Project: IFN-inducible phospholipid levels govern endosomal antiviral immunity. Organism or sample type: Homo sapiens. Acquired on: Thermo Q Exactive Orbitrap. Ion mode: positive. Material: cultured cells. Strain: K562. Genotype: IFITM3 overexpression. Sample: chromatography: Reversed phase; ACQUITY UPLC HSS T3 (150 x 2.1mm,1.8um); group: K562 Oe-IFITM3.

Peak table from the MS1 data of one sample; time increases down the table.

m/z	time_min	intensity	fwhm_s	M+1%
701.5592	9.13	4.7e4	6	33
906.6069	9.13	3.2e4	5	-
911.5616	9.13	2.6e4	4	-
612.9847	9.13	1.5e4	134	-
455.4097	9.13	1.4e4	5	-
644.5101	9.13	1.3e4	12	-
183.1941	9.13	1.1e4	37	-
597.0108	9.13	1.1e4	28	-
206.9698	9.13	9.3e3	7	-
142.9913	9.13	9.1e3	16	-
629.5504	9.16	2.3e4	5	-
235.2502	9.16	1.8e4	19	-
139.0180	9.16	1.1e4	88	-
204.0525	9.16	9.1e3	23	-
479.3709	9.16	4.4e4	5	-
441.3939	9.16	3.8e4	8	28
281.9522	9.16	3.2e4	106	-
158.0118	9.16	2.2e4	23	-
474.4156	9.16	1.4e4	4	-
458.4203	9.16	1.4e4	7	-
257.2111	9.16	1.4e4	5	-
241.0111	9.16	1.1e4	23	-
164.1283	9.16	8.1e3	18	-
463.3760	9.19	4.5e4	6	27
155.1478	9.19	4.3e4	16	-
439.3782	9.19	2.0e4	7	-
386.3991	9.19	1.2e4	7	-
286.2376	9.19	1.1e4	19	-
140.9915	9.19	9.5e3	57	-
132.1806	9.19	8.6e3	13	-
156.0332	9.19	1.5e4	99	-
260.0066	9.19	1.2e4	66	-
140.1264	9.19	8.1e3	5	-
197.0221	9.21	1.8e4	151	-
169.1772	9.21	1.6e4	41	-
314.2844	9.21	1.6e4	5	-
127.1193	9.21	1.4e4	46	-
183.1940	9.21	1.1e4	7	-
178.0035	9.21	8.6e3	8	-
165.9257	9.21	8.5e3	19	-
200.0959	9.22	8.4e4	143	-
448.9787	9.22	5.2e4	160	-
200.0346	9.22	4.3e4	140	-
159.0329	9.22	4.1e4	123	-
254.9828	9.22	3.2e4	136	-
562.9296	9.22	3.0e4	153	-
203.0878	9.22	2.7e4	109	-
220.0336	9.22	1.9e4	151	-
628.9589	9.22	1.8e4	102	-
285.9758	9.22	1.6e4	14	-
249.2673	9.22	1.4e4	25	-
272.2585	9.22	1.2e4	44	-
156.0788	9.22	1.2e4	14	-
578.9033	9.22	1.2e4	23	-
500.9919	9.22	1.1e4	67	-
265.2761	9.22	9.4e3	10	-
202.0925	9.24	4.8e4	129	-
340.3939	9.24	3.6e4	59	32
516.9662	9.24	1.7e4	124	-
299.2582	9.24	8.7e3	7	-
141.1476	9.24	7.9e3	6	-
279.1233	9.25	1.0e4	8	-
734.4354	9.25	9.2e3	5	-
341.3051	9.25	9.1e3	8	-
177.9783	9.25	8.8e3	6	-
203.0340	9.27	2.4e4	153	-
711.5412	9.27	2.0e4	4	-
141.0917	9.27	1.5e4	89	-
159.0693	9.27	1.2e4	81	-
267.2318	9.27	1.0e4	16	-
689.5592	9.28	8.8e4	5	38
605.5503	9.28	6.1e4	5	37
882.6065	9.28	5.2e4	4	42
887.5616	9.28	3.6e4	4	-
177.0800	9.28	2.7e4	137	-
132.1337	9.28	2.6e4	19	-
127.1268	9.28	2.0e4	42	-
140.0383	9.28	1.3e4	99	-
302.9049	9.28	1.3e4	137	-
838.5591	9.28	1.3e4	9	-
150.1278	9.28	8.9e3	5	-
663.4807	9.30	1.4e4	11	-
218.0455	9.30	1.1e4	24	-
534.4520	9.31	4.7e4	13	33
658.5261	9.31	4.0e4	9	43
140.9959	9.31	2.2e4	141	-
180.9786	9.31	1.8e4	98	-
270.0019	9.31	1.2e4	22	-
496.9004	9.31	1.0e4	16	-
774.5984	9.31	9.5e3	9	-
730.5366	9.31	9.1e3	8	-
231.0753	9.31	8.9e3	5	-
235.1221	9.31	8.6e3	14	-
548.4677	9.33	3.9e4	14	37
235.2504	9.33	1.7e4	11	-
485.3029	9.33	1.1e4	4	-
328.1861	9.33	9.7e3	11	-
209.1537	9.33	9.2e3	16	-
279.1846	9.34	1.9e4	123	-
184.0031	9.34	1.4e4	80	-
177.0435	9.34	1.0e4	23	-
206.9698	9.34	8.6e3	12	-
589.4612	9.36	8.5e4	4	36
218.0324	9.36	7.6e4	148	-
553.3898	9.36	3.8e4	4	-
204.9541	9.36	2.1e4	109	-
241.1226	9.36	1.6e4	104	-
253.2162	9.36	1.0e4	19	-
427.3785	9.37	8.0e4	5	22
632.5286	9.37	3.2e4	5	-
449.3564	9.37	2.5e4	9	-
618.5128	9.37	2.3e4	4	-
159.0080	9.37	1.4e4	125	-
244.1910	9.37	1.0e4	16	-
780.5528	9.39	3.9e4	7	47
260.1536	9.39	3.2e4	120	-
262.1502	9.39	1.4e4	115	-
644.9328	9.39	1.2e4	32	-
812.6135	9.39	8.3e3	9	-
1210.8138	9.40	8.1e4	4	86
260.1172	9.40	5.5e4	138	-
569.3850	9.40	5.2e4	4	-
756.5540	9.40	4.7e4	9	42
155.1478	9.40	4.5e4	15	-
605.4561	9.40	4.3e4	4	-
1215.7681	9.40	3.6e4	4	77
908.6212	9.40	1.7e4	6	-
796.6182	9.40	1.0e4	23	-
140.1264	9.40	1.0e4	9	-
371.1628	9.40	8.4e3	7	-
160.0066	9.42	9.5e3	46	-
369.3518	9.43	1.9e4	8	-
336.3261	9.43	1.2e4	16	-
143.1181	9.45	1.0e4	11	-
132.0959	9.45	9.0e3	15	-
424.3635	9.45	8.7e3	9	-
516.4265	9.46	7.3e4	4	35
270.9568	9.46	3.4e4	150	-
127.1277	9.46	2.7e4	103	-
234.9175	9.46	1.4e4	352	-
175.9548	9.46	1.1e4	44	-
730.5733	9.46	1.1e4	12	-
139.0180	9.46	9.1e3	11	-
503.3774	9.46	8.9e3	7	-
134.1448	9.46	8.9e3	9	-
198.0803	9.48	4.0e4	130	-
132.1332	9.48	2.1e4	15	-
249.2432	9.48	1.4e4	7	-
807.5707	9.48	1.2e4	12	-
483.3447	9.48	1.2e4	6	-
299.2584	9.48	7.9e3	6	-
461.3626	9.49	5.2e4	11	34
810.5293	9.49	3.7e4	5	-
519.4166	9.49	1.7e4	7	-
425.3628	9.49	1.7e4	7	-
172.1333	9.49	1.5e4	734	-
813.6840	9.49	1.4e4	69	-
812.5411	9.49	1.4e4	12	-
741.5291	9.49	1.3e4	4	-
372.3195	9.49	1.0e4	6	-
706.5383	9.51	5.9e4	7	58
672.5416	9.51	4.7e4	12	45
155.9955	9.51	2.1e4	133	-
677.4965	9.51	1.8e4	11	-
728.5198	9.51	1.6e4	4	-
215.0101	9.51	1.1e4	47	-
218.0702	9.52	8.0e4	139	-
219.1269	9.52	5.2e4	144	-
175.0643	9.52	2.7e4	139	-
216.0531	9.52	1.9e4	144	-
528.4992	9.52	1.8e4	7	-
286.2377	9.52	1.1e4	7	-
136.0873	9.52	1.1e4	58	-
156.0788	9.52	9.4e3	5	-
132.1808	9.52	8.4e3	6	-
217.1114	9.54	5.2e4	141	-
740.5236	9.54	1.2e4	6	-
200.2011	9.54	1.1e4	22	-
141.1026	9.54	1.0e4	14	-
178.1228	9.54	8.8e3	11	-
219.0655	9.55	5.9e4	142	-
477.3918	9.55	4.9e4	6	-
455.4097	9.55	4.3e4	6	-
236.0122	9.55	1.3e4	26	-
597.0110	9.55	1.3e4	16	-
183.1942	9.55	1.1e4	18	-
267.2320	9.55	9.9e3	14	-
220.0938	9.57	1.7e4	137	-
754.5358	9.57	3.2e4	9	43
729.5905	9.57	2.4e4	5	-
277.1690	9.57	1.8e4	132	-
384.3347	9.57	1.1e4	8	-
140.9915	9.57	1.1e4	16	-
140.1264	9.57	7.8e3	10	-
141.9834	9.60	8.1e4	155	-
219.0405	9.60	1.6e4	102	-
310.3104	9.60	1.2e4	6	-
770.5689	9.60	1.1e4	7	-
503.3776	9.60	8.9e3	5	-
507.4025	9.60	3.4e4	5	-
263.1706	9.60	1.2e4	11	-
745.5932	9.60	1.1e4	13	-
393.2980	9.60	1.0e4	6	-
186.1685	9.60	9.3e3	13	-
467.4097	9.63	1.8e4	6	-
141.1480	9.63	1.1e4	7	-
782.5685	9.63	7.7e4	19	64
705.5905	9.63	5.9e4	5	39
433.0048	9.63	4.8e4	63	-
515.0080	9.63	3.1e4	53	-
658.5262	9.63	2.2e4	5	-
285.9758	9.63	1.0e4	11	-
158.0119	9.65	2.1e4	49	-
169.1765	9.65	1.9e4	145	-
134.1447	9.65	1.2e4	10	-
728.5574	9.65	1.1e4	12	-
129.1299	9.65	1.1e4	78	-
808.5846	9.66	9.2e4	13	58
780.5512	9.66	8.2e4	7	45
365.1056	9.66	2.2e4	121	-
865.5287	9.66	2.1e4	7	-
216.9814	9.66	1.1e4	13	-
143.1180	9.66	9.7e3	7	-
418.9890	9.66	9.4e3	12	-
192.9446	9.68	3.1e4	134	-
830.5673	9.68	1.8e4	9	-
174.1279	9.68	1.1e4	30	-
717.5906	9.69	3.2e4	6	-
132.1332	9.69	2.4e4	18	-
721.5573	9.69	2.0e4	9	-
250.9032	9.69	1.4e4	83	-
691.5120	9.71	4.7e4	7	53
530.9820	9.71	3.2e4	165	-
220.0278	9.71	3.0e4	151	-
546.9559	9.71	3.0e4	173	-
469.4253	9.71	2.3e4	12	-
834.6007	9.71	2.3e4	9	69
740.5236	9.71	2.0e4	4	-
491.4074	9.71	2.0e4	10	-
244.0608	9.71	1.6e4	141	-
141.1477	9.71	1.1e4	5	-
242.2480	9.71	8.2e3	5	-
806.5670	9.72	4.8e4	9	51
244.1911	9.72	1.4e4	18	-
702.5433	9.72	9.9e3	15	-
127.1256	9.74	4.1e4	7	-
716.5234	9.74	2.8e4	7	39
235.2284	9.74	1.9e4	33	-
249.2432	9.74	1.5e4	6	-
690.5432	9.74	1.3e4	5	-
186.1490	9.74	1.1e4	405	-
134.1448	9.74	1.0e4	7	-
387.1803	9.74	9.9e3	4	-
891.5448	9.75	1.3e4	5	-
217.0501	9.75	1.1e4	32	-
839.6289	9.75	9.3e3	7	-
746.5692	9.77	9.2e4	7	44
1235.8458	9.77	8.6e4	4	90
1199.7737	9.77	8.2e4	4	71
217.0119	9.77	3.3e4	130	-
1216.7517	9.77	2.1e4	4	-
414.4308	9.77	2.0e4	9	-
289.9318	9.77	1.3e4	92	-
748.5278	9.78	2.6e4	9	-
816.7036	9.78	1.4e4	63	-
197.1939	9.78	1.3e4	51	-
198.1986	9.78	1.3e4	23	-
734.4365	9.78	1.3e4	33	-
134.1177	9.78	1.1e4	35	-
140.9915	9.78	9.1e3	5	-
366.9757	9.80	4.0e4	164	-
792.5541	9.80	2.4e4	7	-
692.5584	9.80	1.8e4	7	-
794.5664	9.80	1.3e4	9	-
185.2014	9.80	1.1e4	21	-
742.5386	9.81	5.4e4	9	56
662.5006	9.81	2.7e4	3	-
278.1276	9.81	1.3e4	65	-
272.2584	9.81	1.1e4	19	-
165.9257	9.81	1.1e4	19	-
156.0788	9.81	1.0e4	16	-
141.1206	9.81	8.7e3	8	-
161.0144	9.83	4.5e4	149	-
764.5204	9.83	1.4e4	6	-
155.1750	9.83	1.2e4	32	-
749.5329	9.83	1.2e4	7	-
427.3784	9.83	1.1e4	11	-
141.1564	9.83	1.0e4	12	-
249.2674	9.83	1.0e4	9	-
544.4576	9.84	5.9e4	7	41
772.5846	9.84	5.3e4	9	48
237.0410	9.84	4.9e4	158	-
716.5583	9.84	2.1e4	9	-
263.0916	9.84	2.0e4	168	-
788.5181	9.84	2.0e4	7	-
706.5326	9.84	1.8e4	12	-
143.9811	9.84	1.5e4	118	-
310.3106	9.84	1.3e4	12	-
183.1942	9.84	1.3e4	19	-
740.5556	9.84	1.2e4	7	-
614.4117	9.84	1.0e4	21	-
250.0610	9.84	1.0e4	7	-
267.2319	9.84	8.2e3	7	-
766.5362	9.86	9.1e4	11	49
368.3889	9.86	3.2e4	4	-
218.0456	9.86	1.2e4	28	-
222.0651	9.86	1.1e4	67	-
157.0537	9.86	1.1e4	85	-
546.4880	9.86	1.1e4	4	-
766.5731	9.87	2.1e4	13	57
260.0067	9.87	1.2e4	17	-
700.5724	9.89	9.0e4	11	53
718.5741	9.89	5.5e4	9	51
705.5274	9.89	3.8e4	11	-
244.9541	9.89	2.3e4	132	-
792.5894	9.89	2.0e4	14	-
227.2117	9.89	1.2e4	51	-
328.1860	9.89	1.0e4	7	-
286.2377	9.89	9.8e3	14	-
731.6062	9.90	9.1e4	5	42
756.5517	9.90	4.2e4	6	56
742.5740	9.90	3.9e4	8	40
704.5577	9.90	2.8e4	10	40
753.5890	9.90	2.0e4	4	-
227.9967	9.90	1.2e4	14	-
286.9706	9.90	1.2e4	7	-
746.5106	9.92	2.2e4	4	-
841.5278	9.92	1.5e4	4	-
548.5170	9.92	1.4e4	7	-
236.0426	9.92	1.4e4	104	-
706.5731	9.92	1.4e4	8	-
503.3776	9.92	1.1e4	7	-
160.0168	9.93	8.4e4	179	-
745.5928	9.93	3.8e4	7	-
155.1182	9.93	1.4e4	541	-
141.1854	9.93	1.4e4	74	-
769.5924	9.93	1.3e4	11	-
384.3347	9.93	1.0e4	9	-
794.6046	9.95	2.6e4	15	50
220.0027	9.95	1.9e4	136	-
227.2009	9.95	1.2e4	9	-
238.0106	9.95	1.1e4	9	-
867.5445	9.96	8.8e4	7	44
700.5282	9.96	3.5e4	7	45
772.5250	9.96	3.4e4	13	-
798.5407	9.96	2.9e4	9	-
184.0735	9.96	2.1e4	15	-
556.5303	9.96	1.8e4	9	-
952.5223	9.96	1.8e4	5	-
155.1650	9.96	1.4e4	44	-
818.6372	9.96	1.4e4	5	-
141.1481	9.96	1.3e4	7	-
200.1646	9.96	1.2e4	36	-
351.0017	9.98	3.1e4	114	-
215.0101	9.98	1.2e4	36	-
731.5769	9.98	1.2e4	7	-
134.1446	9.98	1.1e4	14	-
132.0844	9.98	1.0e4	7	-
243.0569	9.98	9.8e3	14	-
238.0359	9.98	5.4e4	158	-
740.5201	9.98	3.5e4	6	45
776.5585	9.98	3.0e4	7	55
792.5544	9.98	2.7e4	4	-
608.5607	9.98	1.3e4	5	-
150.1279	9.98	1.0e4	9	-
535.4340	10.01	3.6e4	5	-
495.4409	10.01	2.6e4	5	-
530.4781	10.01	2.5e4	4	-
163.9685	10.01	2.1e4	110	-
832.5829	10.01	1.6e4	4	-
183.1941	10.01	1.2e4	12	-
503.4097	10.01	1.1e4	6	-
129.1299	10.01	1.1e4	9	-
197.2109	10.01	1.1e4	59	-
218.0102	10.01	9.2e4	153	-
836.6163	10.01	7.5e4	7	51
483.4410	10.01	5.4e4	6	34
505.4226	10.01	4.3e4	5	-
733.6210	10.01	4.0e4	5	-
178.0500	10.01	3.4e4	159	-
278.2886	10.01	1.6e4	29	-
500.4676	10.01	1.5e4	7	-
893.5601	10.04	3.4e4	9	51
738.5426	10.04	1.5e4	5	-
536.1657	10.04	6.4e4	5	-
547.4008	10.04	5.6e4	5	-
538.5197	10.04	4.9e4	4	33
726.5430	10.04	4.5e4	9	40
790.5328	10.04	4.4e4	5	-
208.9909	10.04	2.9e4	132	-
732.5890	10.04	1.8e4	7	-
766.5343	10.07	8.2e4	10	46
720.5475	10.07	3.8e4	11	-
816.5515	10.07	3.4e4	4	-
561.4485	10.07	2.1e4	5	-
764.5582	10.07	2.0e4	5	-
634.5772	10.07	1.9e4	13	-
521.4566	10.07	1.5e4	4	-
134.1448	10.07	1.2e4	18	-
270.0020	10.07	1.1e4	19	-
